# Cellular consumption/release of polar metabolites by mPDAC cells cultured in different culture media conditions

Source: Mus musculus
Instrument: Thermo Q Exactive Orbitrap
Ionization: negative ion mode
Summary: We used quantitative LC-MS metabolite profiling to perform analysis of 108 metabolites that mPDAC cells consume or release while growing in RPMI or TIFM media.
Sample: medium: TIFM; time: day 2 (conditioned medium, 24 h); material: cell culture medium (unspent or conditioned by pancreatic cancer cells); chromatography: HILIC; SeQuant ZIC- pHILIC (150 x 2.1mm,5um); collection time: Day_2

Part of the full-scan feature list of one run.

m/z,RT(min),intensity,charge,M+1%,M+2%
166.995,11.77,2.4e4,-,-,-
327.073,11.77,2.3e4,-,-,-
271.321,11.77,2.2e4,-,-,-
152.048,11.77,2.0e4,-,-,-
582.849,11.77,2.0e4,-,-,-
147.050,11.77,2.0e4,-,-,-
408.883,11.79,1.8e5,1,23,-
235.994,11.79,1.3e5,-,-,-
282.965,11.79,8.6e4,-,-,-
356.901,11.79,5.6e4,-,-,-
235.915,11.79,4.5e4,-,-,-
380.872,11.79,2.5e4,-,-,-
372.861,11.79,2.3e4,-,-,-
159.535,11.79,2.3e4,-,-,-
143.073,11.79,2.1e4,-,-,-
133.993,11.79,2.0e4,-,-,-
254.923,11.81,1.1e5,-,-,-
390.872,11.81,7.6e4,-,-,-
342.932,11.81,5.6e4,-,-,-
332.979,11.81,4.3e4,-,-,-
271.936,11.81,4.2e4,-,-,-
410.957,11.81,4.0e4,-,-,-
637.896,11.81,3.5e4,-,-,-
131.047,11.81,3.3e4,-,-,-
195.994,11.81,2.7e4,-,-,-
272.934,11.81,2.5e4,-,-,-
329.142,11.83,4.8e4,-,-,-
434.879,11.83,2.3e4,-,-,-
606.228,11.83,2.3e4,-,-,-
74.025,11.85,2.7e4,-,-,-
199.474,11.85,2.6e4,-,-,-
314.123,11.85,2.2e4,-,-,-
94.994,11.87,4.4e4,-,-,-
343.954,11.87,3.6e4,-,-,-
166.977,11.87,2.2e4,-,-,-
865.185,11.87,2.0e4,-,-,-
273.015,11.89,3.2e4,-,-,-
416.969,11.91,6.6e4,-,-,-
160.963,11.91,3.0e4,-,-,-
393.047,11.91,2.9e4,-,-,-
263.964,11.91,2.7e4,-,-,-
357.002,11.93,2.2e5,1,8,-
96.978,11.93,1.6e5,-,-,-
523.062,11.93,1.2e5,1,17,-
265.975,11.93,6.6e4,-,-,-
180.054,11.93,6.5e4,-,-,-
212.039,11.93,6.2e4,-,-,-
685.119,11.93,3.9e4,-,-,-
545.043,11.93,3.0e4,-,-,-
469.048,11.93,2.7e4,-,-,-
440.977,11.93,2.4e4,-,-,-
306.079,11.93,2.4e4,-,-,-
292.202,11.93,2.1e4,-,-,-
154.976,11.95,1.8e5,-,-,-
156.983,11.95,1.1e5,-,-,-
447.066,11.95,7.6e4,1,22,-
265.045,11.95,3.8e4,-,-,-
588.947,11.95,3.4e4,-,-,-
435.069,11.95,3.2e4,-,-,-
324.921,11.95,2.5e4,-,-,-
361.964,11.95,2.3e4,-,-,-
349.004,11.95,2.1e4,-,-,-
400.967,11.95,2.0e4,-,-,-
233.976,11.95,2.0e4,-,-,-
445.019,11.98,8.7e4,-,-,-
232.954,11.98,4.9e4,-,-,-
519.056,11.98,4.0e4,-,-,-
281.007,11.98,3.4e4,-,-,-
338.004,11.98,3.2e4,-,-,-
234.961,11.98,3.1e4,-,-,-
113.050,11.98,2.7e4,-,-,-
307.119,11.98,2.1e4,-,-,-
443.921,11.98,2.0e4,-,-,-
361.032,11.98,2.0e4,-,-,-
510.969,12.00,1.9e5,1,24,10
436.932,12.00,1.0e5,1,19,-
444.918,12.00,8.7e4,1,18,-
365.944,12.00,6.1e4,-,-,-
378.984,12.00,5.2e4,-,-,-
291.972,12.00,2.7e4,-,-,-
369.950,12.00,2.4e4,-,-,-
334.964,12.00,2.1e4,-,-,-
522.895,12.00,2.1e4,-,-,-
263.969,12.00,2.1e4,-,-,-
288.962,12.02,2.2e5,1,5,-
226.944,12.02,2.0e5,-,-,-
94.973,12.02,4.0e4,-,-,-
261.028,12.02,3.7e4,-,-,-
865.167,12.02,2.4e4,-,-,-
358.954,12.04,2.4e5,1,9,6
414.981,12.04,1.8e5,1,17,-
115.005,12.04,1.7e5,-,-,-
287.965,12.04,6.5e4,-,-,-
94.994,12.04,5.3e4,-,-,-
492.958,12.04,4.3e4,-,-,-
311.171,12.04,4.2e4,-,-,-
310.932,12.04,3.4e4,-,-,-
514.909,12.04,2.6e4,-,-,-
304.921,12.04,2.5e4,-,-,-
753.655,12.04,2.5e4,-,-,-
142.052,12.06,2.9e4,-,-,-
192.913,12.06,2.8e4,-,-,-
152.004,12.06,2.5e4,-,-,-
300.981,12.06,2.1e4,-,-,-
87.046,12.06,2.0e4,-,-,-
272.885,12.08,1.0e5,-,-,-
164.985,12.08,3.5e4,-,-,-
170.998,12.10,1.9e5,-,-,-
275.091,12.10,1.7e5,1,14,-
94.978,12.10,5.6e4,-,-,-
116.036,12.10,2.7e4,-,-,-
368.063,12.10,2.5e4,-,-,-
314.891,12.10,2.4e4,-,-,-
260.894,12.10,2.3e4,-,-,-
434.989,12.10,2.3e4,-,-,-
265.150,12.10,2.2e4,-,-,-
76.971,12.12,1.6e5,-,-,-
221.033,12.12,1.5e5,-,-,-
78.919,12.12,4.5e4,-,-,-
119.000,12.12,3.1e4,-,-,-
132.869,12.12,2.7e4,-,-,-
499.153,12.12,2.6e4,-,-,-
220.025,12.12,2.4e4,-,-,-
176.953,12.12,2.3e4,-,-,-
231.943,12.14,3.2e4,-,-,-
84.012,12.14,3.2e4,-,-,-
335.905,12.14,2.8e4,-,-,-
434.879,12.14,2.6e4,-,-,-
122.010,12.14,2.4e4,-,-,-
138.021,12.14,2.3e4,-,-,-
372.860,12.14,2.0e4,-,-,-
276.105,12.16,1.2e5,-,-,-
270.928,12.16,8.2e4,-,-,-
332.901,12.16,6.9e4,-,-,-
325.187,12.16,3.3e4,-,-,-
412.095,12.16,2.2e4,-,-,-
124.008,12.18,8.5e4,-,-,-
96.961,12.18,7.4e4,-,-,-
137.942,12.18,5.5e4,-,-,-
188.094,12.18,4.7e4,-,-,-
149.010,12.18,3.5e4,-,-,-
320.014,12.18,2.8e4,-,-,-
350.864,12.18,2.6e4,-,-,-
236.931,12.18,2.1e4,-,-,-
135.946,12.20,1.5e5,-,-,-
336.901,12.20,9.5e4,-,-,-
350.097,12.20,6.2e4,-,-,-
484.883,12.20,4.8e4,-,-,-
474.178,12.20,4.4e4,-,-,-
474.846,12.20,3.1e4,-,-,-
238.130,12.20,3.1e4,-,-,-
143.036,12.20,2.7e4,-,-,-
270.105,12.20,2.6e4,-,-,-
255.884,12.20,2.3e4,-,-,-
302.003,12.20,2.1e4,-,-,-
423.939,12.20,2.0e4,-,-,-
208.936,12.22,2.2e5,-,-,-
154.949,12.22,1.9e5,-,-,-
210.933,12.22,8.5e4,-,-,-
298.120,12.22,7.4e4,-,-,-
414.879,12.22,4.9e4,1,40,-
253.078,12.22,2.5e4,-,-,-
190.037,12.22,2.4e4,-,-,-
238.912,12.22,2.2e4,-,-,-
171.068,12.22,2.2e4,-,-,-
310.011,12.22,2.0e4,-,-,-
411.093,12.24,9.5e4,-,-,-
286.914,12.24,5.1e4,-,-,-
332.862,12.24,4.3e4,-,-,-
485.138,12.24,3.0e4,-,-,-
209.936,12.24,2.5e4,-,-,-
297.975,12.26,3.0e4,-,-,-
196.905,12.26,2.4e4,-,-,-
174.956,12.28,1.7e5,-,-,-
80.917,12.28,4.8e4,-,-,-
154.064,12.28,4.0e4,-,-,-
142.918,12.28,2.9e4,-,-,-
157.052,12.28,2.7e4,-,-,-
127.012,12.28,2.7e4,-,-,-
288.911,12.28,2.3e4,-,-,-
234.924,12.30,3.8e4,-,-,-
277.966,12.30,3.3e4,-,-,-
104.005,12.30,3.1e4,-,-,-
162.962,12.30,3.1e4,-,-,-
140.967,12.30,2.3e4,-,-,-
264.910,12.30,2.3e4,-,-,-
156.945,12.30,2.1e4,-,-,-
76.971,12.32,1.6e5,-,-,-
212.061,12.32,1.5e5,-,-,-
205.037,12.32,6.3e4,-,-,-
158.945,12.32,6.2e4,-,-,-
188.941,12.32,5.6e4,-,-,-
753.673,12.32,2.2e4,-,-,-
115.005,12.34,7.6e4,-,-,-
156.938,12.34,7.3e4,-,-,-
203.058,12.34,3.4e4,-,-,-
130.052,12.34,2.2e4,-,-,-
107.935,12.34,2.2e4,-,-,-
418.921,12.36,2.5e5,1,16,12
240.075,12.36,8.2e4,-,-,-
